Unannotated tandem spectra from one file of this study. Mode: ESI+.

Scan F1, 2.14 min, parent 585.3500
	310.034  13.5
	348.024  17.5
	378.137  16.9
	394.208  21.2
	400.088  27.8
	412.224  28.9
	422.150  12.9
	424.000  13.0
	430.181  31.0
	437.493  13.3
	439.259  49.9
	453.310  14.2
	455.064  13.5
	456.216  16.5
	469.275  13.9
	484.910  29.3
	540.204  30.5
	541.214  24.8
	554.208  12.7
	566.212  100.0
	567.189  71.4
	568.215  22.8

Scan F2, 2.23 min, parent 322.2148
	156.081  51.5
	193.164  8.5
	197.193  8.0
	210.087  9.4
	211.177  13.3
	213.139  12.1
	224.088  19.1
	225.223  43.4
	226.122  71.4
	229.271  11.5
	230.278  11.0
	237.220  7.8
	253.122  7.8
	257.239  8.3
	263.132  9.9
	265.269  10.4
	266.093  12.6
	267.143  10.5
	279.306  9.8
	307.143  92.3
	308.141  100.0
	309.193  23.8

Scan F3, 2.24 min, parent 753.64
	429.189  20.5
	505.254  11.9
	546.219  13.3
	547.284  14.1
	567.839  26.2
	569.052  20.8
	584.316  12.3
	591.318  13.8
	605.659  15.1
	606.281  19.5
	633.195  15.1
	638.293  19.5
	679.077  12.6
	693.154  16.4
	708.469  23.6
	709.356  25.3
	710.373  17.6
	722.332  13.9
	734.280  65.4
	735.302  100.0
	736.363  39.8
	743.821  20.4

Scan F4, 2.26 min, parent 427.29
	140.115  12.1
	223.121  25.1
	239.206  10.3
	246.012  22.6
	255.139  14.1
	264.247  35.8
	265.195  20.9
	297.215  10.7
	298.218  11.0
	312.296  17.4
	336.135  19.5
	337.025  17.1
	345.116  44.7
	345.876  24.0
	366.125  10.6
	367.115  12.8
	382.159  17.6
	385.192  14.4
	391.263  11.2
	408.193  100.0
	409.202  72.4
	410.184  18.2

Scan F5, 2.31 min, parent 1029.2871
	526.219  5.1
	688.280  3.8
	705.265  6.1
	706.214  9.9
	707.429  5.1
	850.362  10.1
	851.210  4.3
	867.299  9.7
	868.290  26.6
	869.446  8.7
	909.783  4.5
	910.408  5.2
	969.307  10.5
	970.293  100.0
	971.305  31.2
	972.457  9.9
	986.179  3.3
	986.971  3.4
	1012.546  9.1
	1013.422  6.3
	1014.389  4.4
	1015.612  4.6

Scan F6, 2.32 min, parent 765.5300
	261.999  19.5
	497.253  21.3
	543.157  22.2
	561.185  50.5
	618.202  23.1
	628.318  19.2
	650.442  19.8
	666.065  20.4
	681.038  25.8
	689.414  26.3
	690.313  21.6
	691.256  19.6
	704.584  31.7
	705.326  25.7
	720.198  34.3
	721.266  51.1
	722.135  25.7
	729.627  23.7
	746.496  69.0
	747.409  100.0
	748.362  82.5
	756.781  21.1

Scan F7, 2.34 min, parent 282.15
	122.114  8.7
	149.052  32.6
	150.054  8.3
	152.118  17.8
	166.077  8.9
	170.161  10.4
	209.133  10.7
	213.127  44.0
	219.165  10.2
	220.965  34.0
	222.085  27.9
	223.154  11.4
	235.213  12.9
	239.289  10.8
	246.155  10.7
	253.139  16.3
	263.195  92.5
	264.149  72.9
	265.174  100.0
	266.322  15.5
	272.153  10.1
	279.216  8.7

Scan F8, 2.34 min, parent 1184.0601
	784.855  36.3
	867.439  88.7
	877.379  33.6
	890.707  42.7
	983.905  81.2
	1000.139  47.7
	1002.937  46.3
	1013.284  45.9
	1021.349  40.5
	1022.593  44.7
	1023.476  39.7
	1073.709  40.8
	1103.550  38.6
	1109.148  55.2
	1124.952  42.3
	1157.096  36.5
	1161.220  100.0
	1162.110  55.0
	1162.822  60.8
	1164.507  44.5
	1165.550  87.3
	1167.020  46.1

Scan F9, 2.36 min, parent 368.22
	156.108  10.0
	181.186  9.8
	195.129  11.0
	211.104  11.8
	221.158  13.0
	237.133  28.7
	239.202  13.5
	241.224  11.9
	246.089  43.8
	249.113  8.5
	278.123  9.2
	279.193  9.1
	307.314  13.0
	308.020  14.5
	309.244  13.1
	323.245  26.0
	324.387  10.6
	325.313  14.1
	339.033  19.5
	349.204  92.4
	350.231  100.0
	351.184  47.5

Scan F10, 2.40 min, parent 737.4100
	394.058  24.2
	489.079  19.7
	515.266  13.7
	518.915  13.2
	551.160  16.5
	552.173  18.8
	553.165  12.6
	574.208  15.0
	589.253  12.9
	590.131  12.6
	608.308  13.7
	622.310  13.1
	636.154  13.3
	652.906  14.2
	665.314  12.8
	676.300  18.5
	692.281  23.1
	693.288  20.9
	707.237  15.8
	718.286  83.5
	719.247  100.0
	720.162  31.1

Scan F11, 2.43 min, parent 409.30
	237.158  10.9
	246.086  18.0
	248.161  11.5
	250.222  12.9
	260.950  15.9
	261.975  86.8
	266.287  11.1
	278.157  27.0
	292.267  13.7
	293.203  31.8
	294.202  12.2
	324.254  12.0
	348.194  11.7
	349.153  11.7
	362.285  15.1
	363.245  12.9
	364.180  29.7
	365.160  20.7
	372.268  15.8
	390.204  100.0
	391.196  76.1
	392.195  18.2

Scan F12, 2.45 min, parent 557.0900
	301.161  19.9
	371.057  10.6
	394.093  16.1
	409.179  12.0
	410.194  30.2
	424.075  10.8
	425.145  10.7
	427.290  13.3
	437.195  10.2
	439.204  10.3
	441.261  13.0
	442.237  14.0
	456.325  20.6
	457.327  10.4
	471.961  19.5
	482.247  10.8
	495.595  13.9
	512.074  20.0
	513.203  10.2
	538.246  100.0
	539.264  79.7
	540.301  23.3

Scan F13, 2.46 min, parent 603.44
	384.018  11.2
	414.185  11.8
	417.244  10.8
	418.383  12.9
	440.282  11.1
	441.291  11.4
	446.252  10.7
	471.207  19.6
	473.212  12.2
	474.228  19.0
	486.191  12.0
	487.330  11.5
	502.998  11.7
	528.226  12.3
	542.229  15.2
	543.224  17.8
	558.236  21.3
	559.217  27.6
	566.394  10.9
	584.256  92.2
	585.302  100.0
	586.216  28.2

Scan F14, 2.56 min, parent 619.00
	276.198  8.7
	410.091  8.8
	433.190  10.2
	434.326  8.8
	438.343  37.7
	456.181  12.4
	459.938  10.4
	472.238  14.0
	489.217  11.1
	503.324  9.3
	504.129  8.9
	529.495  10.2
	558.105  10.7
	560.250  9.2
	574.302  8.8
	575.323  13.3
	582.254  9.9
	588.354  9.4
	600.310  100.0
	601.262  49.2
	602.227  17.0
	609.497  9.9

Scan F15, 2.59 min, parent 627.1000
	465.055  17.7
	480.423  19.3
	511.005  19.8
	513.290  13.3
	526.123  13.8
	528.178  13.3
	538.028  15.0
	551.007  15.0
	555.707  13.3
	564.298  16.1
	565.227  14.4
	566.274  39.2
	567.134  16.3
	568.230  15.5
	582.211  31.7
	583.169  14.1
	584.106  17.7
	590.275  15.1
	592.301  13.0
	608.251  100.0
	609.248  67.8
	610.184  50.4

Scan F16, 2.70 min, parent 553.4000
	346.146  9.3
	405.010  9.5
	406.164  11.2
	421.149  11.9
	422.223  9.8
	423.271  13.8
	424.243  13.2
	437.320  21.6
	438.226  12.0
	439.206  14.4
	440.174  9.0
	451.943  21.2
	453.055  40.6
	468.026  10.5
	492.234  15.7
	508.287  28.6
	509.334  17.6
	510.370  9.2
	517.351  11.2
	534.272  100.0
	535.187  84.3
	536.331  26.5

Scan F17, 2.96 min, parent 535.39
	192.079  10.2
	231.108  10.7
	346.120  12.6
	388.071  12.8
	400.336  17.0
	405.287  14.1
	406.341  18.1
	418.303  10.5
	419.294  34.1
	420.233  9.9
	444.220  10.6
	445.302  13.2
	460.231  9.7
	474.131  16.1
	476.093  12.0
	490.326  29.0
	491.272  10.7
	498.265  9.3
	504.397  10.3
	516.213  100.0
	517.196  77.4
	518.130  49.2

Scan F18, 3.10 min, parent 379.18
	112.153  6.8
	114.145  8.4
	175.227  35.0
	190.160  6.0
	230.208  6.0
	249.168  20.0
	250.071  8.2
	263.178  11.0
	281.209  13.0
	284.264  5.7
	299.197  68.5
	302.197  11.8
	318.228  12.6
	326.203  5.9
	333.179  6.0
	334.199  14.1
	335.244  6.8
	343.216  9.8
	348.066  14.1
	360.184  52.7
	361.197  100.0
	362.239  12.6

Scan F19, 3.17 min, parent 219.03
	114.123  2.5
	116.135  2.9
	118.105  4.8
	148.053  49.7
	158.153  11.3
	159.063  5.4
	173.168  8.7
	175.096  100.0
	184.098  10.5
	200.177  18.2
	201.212  71.3
	202.233  4.8

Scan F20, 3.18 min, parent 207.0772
	62.001  4.0
	123.008  100.0
	135.172  10.8
	136.162  2.0
	138.107  3.0
	146.186  6.3
	146.927  7.4
	162.079  4.8
	163.886  3.1
	165.118  2.5
	174.092  3.6
	186.964  2.0
	188.124  22.9
	189.087  18.5
	190.087  21.2

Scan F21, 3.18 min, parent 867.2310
	362.150  8.1
	525.583  9.0
	543.156  26.8
	679.415  7.2
	686.260  6.7
	687.234  25.2
	693.066  8.1
	705.211  81.0
	706.203  26.3
	746.929  10.7
	748.876  8.1
	755.469  7.1
	758.332  8.0
	792.458  6.8
	799.042  10.1
	807.302  100.0
	808.312  42.3
	822.433  7.9
	847.452  11.5
	848.326  26.9
	849.368  56.7
	850.453  7.9

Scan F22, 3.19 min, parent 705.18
	362.106  34.3
	363.036  26.1
	502.897  21.8
	519.184  22.9
	525.283  62.3
	543.179  90.9
	544.268  26.5
	557.235  25.7
	558.093  35.5
	573.306  28.3
	575.529  22.0
	586.224  21.9
	599.916  21.5
	620.147  23.5
	621.398  24.1
	644.298  23.0
	645.314  45.9
	660.365  35.3
	685.361  47.3
	686.276  76.3
	687.191  100.0
	688.188  65.2

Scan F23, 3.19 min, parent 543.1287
	362.143  25.8
	363.184  20.2
	381.225  41.1
	395.248  21.2
	396.253  25.0
	397.438  15.7
	406.096  24.5
	425.307  21.3
	427.236  17.3
	428.240  16.1
	458.070  19.5
	459.246  21.5
	482.213  22.2
	483.234  19.5
	497.183  16.4
	498.202  19.7
	499.238  17.2
	523.409  16.5
	524.334  71.4
	525.238  100.0
	526.223  42.7
	532.977  22.4

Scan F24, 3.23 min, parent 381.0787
	156.120  21.5
	213.030  11.9
	222.248  12.0
	233.127  22.3
	246.010  23.1
	249.172  15.4
	251.200  29.9
	252.986  11.7
	263.324  12.5
	264.232  11.9
	265.162  17.1
	296.018  19.5
	297.076  24.0
	300.229  16.7
	319.930  21.6
	322.103  15.3
	336.149  20.6
	337.131  19.7
	344.175  22.1
	362.239  89.1
	363.214  100.0
	364.356  58.2

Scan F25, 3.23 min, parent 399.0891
	212.994  13.5
	229.248  11.0
	250.119  100.0
	251.082  13.1
	265.094  39.0
	269.097  13.1
	270.085  11.7
	283.177  9.7
	284.242  16.3
	298.105  46.5
	308.286  9.3
	309.242  9.3
	313.954  12.4
	329.892  8.8
	339.215  14.2
	353.205  11.0
	354.254  11.2
	362.266  9.3
	380.143  88.8
	381.188  86.2
	382.063  86.3
	390.459  8.9

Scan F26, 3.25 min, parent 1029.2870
	543.183  3.4
	687.274  3.5
	704.803  4.8
	705.406  15.8
	706.362  2.2
	804.964  3.4
	807.246  2.6
	822.962  2.1
	849.314  13.2
	850.178  2.3
	855.888  3.6
	867.204  47.6
	868.335  16.2
	880.983  2.0
	909.242  9.1
	955.536  2.3
	969.258  100.0
	970.420  29.6
	1010.334  7.0
	1011.350  13.5
	1012.182  4.2

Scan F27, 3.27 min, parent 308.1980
	118.128  66.1
	119.102  4.3
	188.219  100.0
	189.198  16.2
	204.252  2.4
	218.255  4.4
	234.260  17.5
	245.218  2.7
	246.311  4.5
	247.225  3.0
	248.228  6.4
	287.163  6.7
	288.201  15.0
	289.271  3.4

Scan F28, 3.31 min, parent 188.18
	72.096  6.1
	114.102  7.0
	117.125  15.0
	129.073  14.3
	131.148  5.9
	154.201  3.2
	171.187  100.0
	172.146  17.1

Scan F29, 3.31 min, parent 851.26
	347.155  15.1
	348.265  2.2
	365.240  7.5
	467.210  6.0
	509.196  50.4
	510.320  8.5
	527.283  60.3
	528.360  8.2
	629.243  7.4
	671.262  59.0
	672.237  12.1
	689.310  100.0
	690.282  20.8
	731.298  7.6
	761.442  2.4
	791.269  76.8
	792.375  21.3
	807.278  2.2
	831.313  2.2
	832.394  6.8
	833.359  16.5
	834.374  4.6

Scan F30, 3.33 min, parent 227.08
	129.147  2.4
	169.214  3.1
	182.121  38.1
	183.089  5.6
	208.174  4.7
	209.183  100.0

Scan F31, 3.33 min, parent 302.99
	123.125  6.7
	129.142  53.8
	130.175  11.8
	147.157  17.9
	153.193  7.8
	171.215  88.8
	172.151  9.5
	189.168  8.4
	213.232  7.7
	231.292  4.6
	241.246  4.6
	242.200  7.4
	243.161  9.2
	244.254  5.0
	256.243  17.4
	257.116  32.3
	259.140  6.0
	266.256  9.6
	284.209  46.0
	285.203  100.0
	286.255  8.0
	293.203  4.8

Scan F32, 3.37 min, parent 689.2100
	346.105  6.8
	347.216  29.5
	348.343  3.6
	365.105  26.6
	366.237  4.1
	467.218  5.6
	509.201  72.3
	510.262  12.1
	527.262  100.0
	528.278  15.7
	569.302  7.0
	590.198  2.6
	599.257  2.9
	629.262  47.1
	630.328  13.6
	641.828  3.2
	642.796  2.6
	644.154  3.0
	669.699  3.8
	670.578  10.4
	671.331  22.4
	672.260  9.2

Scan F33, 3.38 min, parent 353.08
	221.252  11.7
	222.074  6.8
	225.164  7.3
	226.193  6.8
	235.099  9.1
	237.264  10.0
	249.186  10.3
	261.871  6.3
	291.047  8.8
	292.169  15.3
	293.285  19.0
	298.287  13.9
	306.273  9.9
	307.168  21.7
	308.242  12.3
	309.301  7.3
	316.185  51.0
	317.217  13.8
	322.342  6.5
	334.246  86.4
	335.205  100.0
	336.284  18.1

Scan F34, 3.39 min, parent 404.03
	213.007  11.6
	223.116  11.6
	224.075  15.9
	229.965  18.5
	242.081  22.1
	246.139  17.1
	275.203  11.3
	286.136  11.6
	288.231  14.8
	289.254  13.6
	314.183  11.0
	319.179  12.4
	335.069  13.8
	343.214  12.4
	344.239  10.0
	357.007  9.9
	359.168  16.7
	360.130  15.7
	368.227  12.4
	385.209  87.0
	386.235  100.0
	387.292  11.1

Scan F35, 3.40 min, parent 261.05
	83.987  8.0
	129.070  22.4
	130.166  10.8
	148.084  10.2
	165.183  6.2
	172.209  13.4
	173.184  4.1
	174.790  4.5
	186.233  5.4
	189.154  11.9
	190.181  8.0
	193.168  4.9
	198.242  4.0
	201.218  33.8
	214.129  8.1
	216.261  4.0
	217.258  30.1
	225.239  5.1
	242.157  55.1
	243.233  100.0
	244.164  74.1
	252.219  4.5

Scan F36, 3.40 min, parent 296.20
	104.144  100.0
	164.172  9.9
	165.993  23.7
	167.171  3.5
	174.036  5.6
	206.121  3.8
	213.133  4.8
	225.147  4.2
	233.248  3.6
	235.138  4.4
	237.004  98.6
	238.124  3.6
	250.296  3.6
	251.164  7.9
	252.195  4.9
	259.250  5.4
	261.250  3.8
	277.169  40.4
	278.243  23.3
	279.228  14.7
	282.321  3.7
	287.748  3.4

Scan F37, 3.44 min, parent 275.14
	117.939  12.1
	129.103  7.0
	156.114  100.0
	157.135  94.0
	158.175  27.5
	171.121  9.4
	175.210  25.3
	185.121  6.6
	190.894  29.3
	199.181  7.1
	204.241  11.6
	207.208  11.6
	215.143  65.2
	228.033  14.0
	229.181  18.1
	230.144  14.6
	232.266  20.9
	256.142  76.1
	257.173  69.9
	258.164  43.7
	259.271  20.3
	265.258  20.8

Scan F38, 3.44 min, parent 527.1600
	305.257  3.8
	346.140  5.2
	347.174  80.0
	348.251  9.5
	365.207  100.0
	366.256  12.3
	380.060  4.0
	398.270  3.9
	407.152  5.3
	409.319  4.0
	437.238  5.0
	438.275  3.8
	466.242  4.0
	467.223  46.4
	468.332  10.0
	480.214  4.2
	481.178  3.8
	482.379  4.2
	483.314  3.7
	508.320  19.6
	509.227  66.9
	510.225  24.6

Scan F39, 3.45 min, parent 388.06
	208.136  55.8
	226.164  11.0
	227.101  34.6
	242.103  8.6
	257.185  8.9
	260.289  11.0
	268.299  10.5
	270.315  17.7
	271.280  27.2
	273.143  10.7
	274.305  8.7
	298.191  16.1
	328.116  17.1
	344.207  11.6
	345.230  8.1
	352.226  12.6
	353.283  9.8
	369.142  31.9
	370.251  100.0
	371.201  42.7
	372.114  15.4
	379.137  8.9

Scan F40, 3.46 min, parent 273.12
	116.048  4.3
	156.135  25.5
	158.188  9.4
	175.215  19.5
	194.228  7.5
	195.241  10.1
	201.168  88.7
	210.069  4.2
	212.144  18.7
	213.184  52.5
	214.258  6.3
	215.266  8.3
	220.271  4.1
	226.269  6.9
	228.126  17.1
	229.188  11.5
	230.211  5.4
	237.210  5.6
	238.187  8.9
	254.253  70.9
	255.164  100.0
	256.076  6.8

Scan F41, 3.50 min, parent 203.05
	84.986  3.5
	113.146  5.8
	118.034  61.1
	125.168  9.0
	131.118  11.2
	132.127  17.3
	133.156  3.1
	136.037  12.0
	143.109  24.8
	144.010  2.1
	145.170  4.8
	148.103  10.2
	157.136  9.6
	159.207  11.2
	175.193  4.8
	183.168  4.4
	184.199  34.9
	185.138  100.0
	186.207  28.5
	191.133  4.2
	192.105  3.5
	193.084  8.8

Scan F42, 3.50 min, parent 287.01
	116.149  3.4
	171.174  100.0
	186.049  4.9
	197.194  9.3
	208.247  6.2
	209.217  3.1
	211.187  4.8
	213.243  6.7
	214.841  3.9
	215.881  3.3
	226.151  6.2
	227.188  16.0
	228.175  4.2
	240.135  3.1
	241.166  11.0
	242.291  4.0
	244.175  3.6
	250.240  3.0
	251.308  8.6
	268.198  57.8
	269.242  99.7
	273.304  3.1

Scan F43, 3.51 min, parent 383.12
	140.167  15.8
	203.193  100.0
	213.133  4.4
	224.228  3.9
	234.974  6.7
	246.107  4.0
	247.153  5.0
	255.152  7.1
	267.243  8.0
	268.086  5.4
	269.014  4.7
	298.224  3.9
	308.295  4.9
	322.348  4.6
	338.209  6.7
	339.210  5.3
	340.215  5.6
	364.158  29.4
	365.346  40.3
	366.115  34.3
	372.999  4.2
	374.328  10.5

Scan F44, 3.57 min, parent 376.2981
	129.164  15.9
	171.065  11.4
	221.235  8.4
	230.222  49.3
	243.078  25.5
	244.120  8.2
	245.109  11.1
	246.136  9.7
	247.144  10.9
	248.135  13.2
	258.321  16.2
	259.304  9.6
	260.270  18.5
	262.264  8.4
	285.280  16.4
	316.307  21.3
	332.225  8.7
	333.321  8.5
	340.327  10.7
	357.213  100.0
	358.191  50.9
	359.176  58.3

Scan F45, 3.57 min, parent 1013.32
	347.214  7.1
	365.270  5.3
	509.180  29.7
	527.355  18.6
	629.321  10.2
	671.230  47.5
	672.321  7.7
	688.702  5.3
	689.328  59.9
	690.386  10.0
	791.391  9.2
	792.544  3.5
	833.315  59.6
	834.384  6.6
	851.314  94.9
	852.350  15.6
	893.361  8.7
	894.476  4.2
	953.340  100.0
	954.425  23.1
	995.077  12.4
	996.323  8.0

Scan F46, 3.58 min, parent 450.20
	180.127  38.3
	222.870  21.9
	251.212  31.3
	262.097  24.2
	269.162  18.8
	330.321  33.6
	336.178  17.8
	342.333  15.5
	360.039  12.9
	365.185  18.8
	381.134  27.7
	388.977  22.2
	390.115  30.2
	403.025  100.0
	404.082  13.3
	405.224  20.2
	406.259  19.2
	407.183  82.9
	414.337  32.3
	431.227  49.0
	432.274  68.5
	433.205  38.6

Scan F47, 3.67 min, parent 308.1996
	156.135  24.9
	175.185  7.5
	180.214  12.3
	214.205  8.8
	215.222  11.4
	241.081  7.4
	249.207  7.6
	251.281  13.0
	252.304  8.1
	253.237  7.0
	265.235  8.8
	266.276  8.9
	267.279  18.3
	268.225  11.8
	270.282  9.1
	275.328  7.4
	282.263  10.7
	293.235  86.5
	294.222  100.0
	295.118  17.3
	302.290  12.8
	303.318  7.8

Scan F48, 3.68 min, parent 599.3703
	266.110  14.2
	283.164  27.9
	284.297  7.5
	299.333  20.4
	301.267  100.0
	414.237  7.3
	427.186  8.3
	437.180  6.8
	446.020  6.4
	481.226  6.2
	483.196  6.4
	484.335  9.3
	485.331  7.8
	509.157  6.0
	515.120  6.7
	538.117  6.4
	554.215  6.5
	555.273  11.1
	580.281  29.5
	581.303  55.5
	582.289  20.0
	589.799  8.1

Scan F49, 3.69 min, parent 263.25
	134.066  8.9
	145.164  100.0
	146.142  39.5
	147.115  6.9
	148.137  5.9
	150.168  4.3
	179.153  3.9
	191.187  3.8
	195.147  10.9
	200.104  4.6
	202.921  17.5
	217.166  31.6
	218.150  9.4
	219.143  34.0
	220.140  14.4
	226.209  6.5
	227.231  6.4
	235.136  8.2
	244.141  37.7
	245.026  77.7
	246.202  18.4
	247.227  24.7

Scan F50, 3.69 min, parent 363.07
	156.135  4.4
	214.906  3.6
	230.183  8.3
	243.996  3.6
	245.212  13.9
	248.221  4.6
	249.154  4.5
	261.878  100.0
	263.034  11.6
	263.986  8.6
	279.048  5.0
	295.186  5.2
	301.159  4.4
	302.226  6.8
	303.095  8.3
	305.349  4.5
	316.073  5.2
	319.217  8.1
	333.926  4.5
	344.196  36.2
	345.239  33.9
	346.275  14.7

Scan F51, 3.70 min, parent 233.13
	100.053  9.9
	102.086  3.6
	118.104  11.0
	145.139  4.9
	149.192  5.7
	161.168  8.1
	162.212  4.7
	165.156  5.6
	166.189  4.0
	172.142  12.2
	173.151  23.0
	186.216  11.0
	187.136  9.3
	188.076  47.6
	189.231  17.8
	191.215  12.4
	204.208  10.4
	205.241  7.9
	214.163  60.8
	215.186  100.0
	216.165  62.7
	217.199  16.8

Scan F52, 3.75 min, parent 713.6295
	550.080  24.1
	575.871  24.2
	584.471  23.3
	592.227  46.3
	593.238  18.3
	600.121  29.8
	622.093  42.0
	623.140  24.1
	643.976  35.1
	644.977  32.8
	646.146  23.2
	652.177  32.0
	665.961  50.2
	666.911  35.3
	667.548  21.2
	668.249  31.2
	669.027  23.1
	670.719  23.5
	683.313  30.7
	694.151  67.9
	695.135  100.0
	696.110  60.9

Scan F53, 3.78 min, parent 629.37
	467.260  23.6
	481.243  38.1
	500.018  24.7
	516.157  30.9
	538.324  23.3
	539.016  23.7
	541.850  22.3
	543.901  20.1
	559.956  70.2
	561.010  42.5
	562.060  19.9
	567.964  21.3
	569.151  48.0
	570.103  33.6
	582.091  45.5
	584.183  19.7
	604.966  32.0
	610.143  100.0
	611.161  92.5
	612.298  49.3
	615.255  22.6
	619.172  23.5

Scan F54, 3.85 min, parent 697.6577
	511.146  11.8
	527.256  13.0
	536.195  13.0
	549.069  10.1
	576.217  13.3
	578.086  12.4
	579.212  11.5
	595.157  11.0
	607.227  10.0
	621.995  9.9
	629.912  11.5
	636.022  16.3
	637.221  22.0
	651.252  17.2
	653.111  16.5
	654.285  9.9
	662.215  18.1
	678.064  59.1
	679.151  100.0
	680.213  34.0
	681.165  13.5
	683.180  10.7

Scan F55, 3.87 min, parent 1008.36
	689.217  24.2
	862.543  22.1
	887.343  28.6
	893.257  21.1
	896.095  26.5
	923.455  28.3
	924.998  19.4
	931.086  21.9
	932.733  28.3
	934.435  29.6
	935.529  38.7
	948.393  24.8
	961.356  20.4
	967.108  22.0
	978.105  25.1
	980.860  24.5
	983.194  28.0
	988.822  59.8
	989.570  41.8
	990.292  100.0
	991.125  27.2
	991.821  36.4

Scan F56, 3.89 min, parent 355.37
	151.065  13.4
	177.032  17.7
	192.146  12.6
	208.188  13.5
	250.155  70.1
	255.294  15.1
	265.210  45.8
	267.137  54.8
	283.254  11.8
	285.070  10.7
	295.100  34.4
	298.207  64.4
	308.289  11.8
	309.163  32.9
	310.238  16.6
	311.182  13.0
	319.117  13.9
	336.179  59.5
	337.131  100.0
	338.182  43.8
	339.389  15.6
	346.316  22.0

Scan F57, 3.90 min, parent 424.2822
	140.137  19.7
	237.150  42.1
	265.167  13.6
	266.152  16.8
	277.245  14.5
	289.225  22.1
	322.328  16.1
	333.311  15.5
	334.292  20.6
	339.230  14.0
	363.080  24.1
	364.070  13.7
	378.156  15.5
	379.233  14.8
	387.194  28.0
	388.312  14.7
	405.202  100.0
	406.281  76.1
	407.265  30.6
	414.142  21.8
	414.844  27.1
	415.721  19.5

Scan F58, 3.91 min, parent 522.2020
	387.136  19.8
	406.147  13.4
	421.248  25.9
	431.053  16.2
	453.913  26.7
	461.191  22.4
	462.241  12.1
	463.369  15.2
	475.334  17.1
	477.314  24.1
	479.835  12.2
	485.128  18.2
	498.855  22.9
	503.193  100.0
	504.205  64.7
	505.129  26.6
	506.366  12.4
	509.143  12.0
	510.487  18.5
	511.537  17.0
	512.334  56.4
	514.601  17.6

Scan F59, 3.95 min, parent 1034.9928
	350.139  36.8
	633.203  29.9
	709.483  30.5
	735.319  39.8
	736.319  28.3
	750.597  31.9
	769.316  80.0
	826.933  38.7
	858.671  36.3
	873.035  29.2
	887.639  52.5
	914.768  36.3
	920.291  36.0
	949.797  32.0
	958.046  34.2
	960.204  38.7
	961.549  39.5
	969.161  46.4
	990.416  67.4
	1010.756  47.4
	1016.281  100.0
	1017.521  37.5

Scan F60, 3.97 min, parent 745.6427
	497.281  8.0
	527.389  8.0
	538.086  9.4
	539.160  12.2
	560.318  13.3
	561.140  9.4
	575.023  10.8
	577.139  9.6
	582.977  8.0
	598.074  14.8
	607.002  9.3
	627.105  23.1
	630.490  10.9
	660.236  9.6
	661.049  22.1
	701.397  12.7
	702.269  13.0
	711.111  10.6
	726.279  17.9
	727.086  100.0
	728.093  57.3
	729.029  28.8

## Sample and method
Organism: Bacillus
MS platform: LTQ FT
Material: bacterial colony
Method: nanoDESI LTQ FT
Data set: MS/MS networking guided analysis of molecule and gene cluster families - Figure 1
MassIVE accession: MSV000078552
